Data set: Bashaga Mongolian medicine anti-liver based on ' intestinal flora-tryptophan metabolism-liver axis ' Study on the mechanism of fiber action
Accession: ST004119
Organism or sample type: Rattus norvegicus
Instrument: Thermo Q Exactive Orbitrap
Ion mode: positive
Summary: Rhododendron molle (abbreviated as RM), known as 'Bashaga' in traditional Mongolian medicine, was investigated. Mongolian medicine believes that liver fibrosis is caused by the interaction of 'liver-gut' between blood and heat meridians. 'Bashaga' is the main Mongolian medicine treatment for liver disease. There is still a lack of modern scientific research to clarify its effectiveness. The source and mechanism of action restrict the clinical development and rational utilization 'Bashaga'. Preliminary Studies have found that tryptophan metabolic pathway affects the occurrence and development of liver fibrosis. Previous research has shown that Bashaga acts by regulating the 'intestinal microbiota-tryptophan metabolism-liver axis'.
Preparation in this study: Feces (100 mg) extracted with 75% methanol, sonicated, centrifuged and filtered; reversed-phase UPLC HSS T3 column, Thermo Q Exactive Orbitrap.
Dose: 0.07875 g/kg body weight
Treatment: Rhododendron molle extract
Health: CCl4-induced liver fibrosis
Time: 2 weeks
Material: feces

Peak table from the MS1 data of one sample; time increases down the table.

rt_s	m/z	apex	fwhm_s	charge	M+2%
517	400.3421	4.6e5	7	-	-
517	203.1066	3.5e5	15	-	-
517	384.3836	3.0e5	9	-	-
517	163.0755	3.0e5	17	-	-
517	375.2896	3.0e5	26	-	-
519	484.3422	1.4e6	9	-	-
519	501.3556	1.1e6	37	-	-
519	265.2526	5.3e5	11	-	-
519	283.2632	4.4e5	13	-	-
519	247.2420	3.7e5	9	-	-
519	309.2423	3.4e5	46	-	-
519	385.3096	2.5e5	15	-	-
519	195.9937	2.3e5	100	-	-
521	427.2818	2.0e6	9	-	-
521	405.2999	1.4e6	7	-	-
521	371.2950	1.3e6	11	-	-
521	303.7008	1.1e6	7	-	-
521	498.3637	9.3e5	11	-	-
521	499.3765	8.4e5	33	1	-
521	453.3187	7.8e5	9	-	-
521	391.3358	7.3e5	11	-	-
521	225.0910	3.9e5	9	-	-
521	209.0961	3.4e5	20	-	-
521	245.1899	3.3e5	9	-	-
521	335.2193	2.4e5	26	-	-
524	481.3287	6.2e5	11	1	-
524	497.3230	5.5e5	9	1	-
524	569.4309	4.3e5	56	-	-
524	146.0602	3.6e5	15	-	-
524	192.0656	3.3e5	11	-	-
524	517.3881	3.1e5	67	-	-
524	548.3704	2.9e5	9	-	-
524	331.2628	2.9e5	26	-	-
524	178.9909	2.1e5	100	-	-
526	454.3375	1.2e6	11	-	-
526	369.2791	8.6e5	9	-	-
526	774.4837	7.9e5	13	1	-
526	209.1900	6.5e5	9	-	-
526	407.3309	5.4e5	13	-	-
526	747.4430	4.7e5	33	1	-
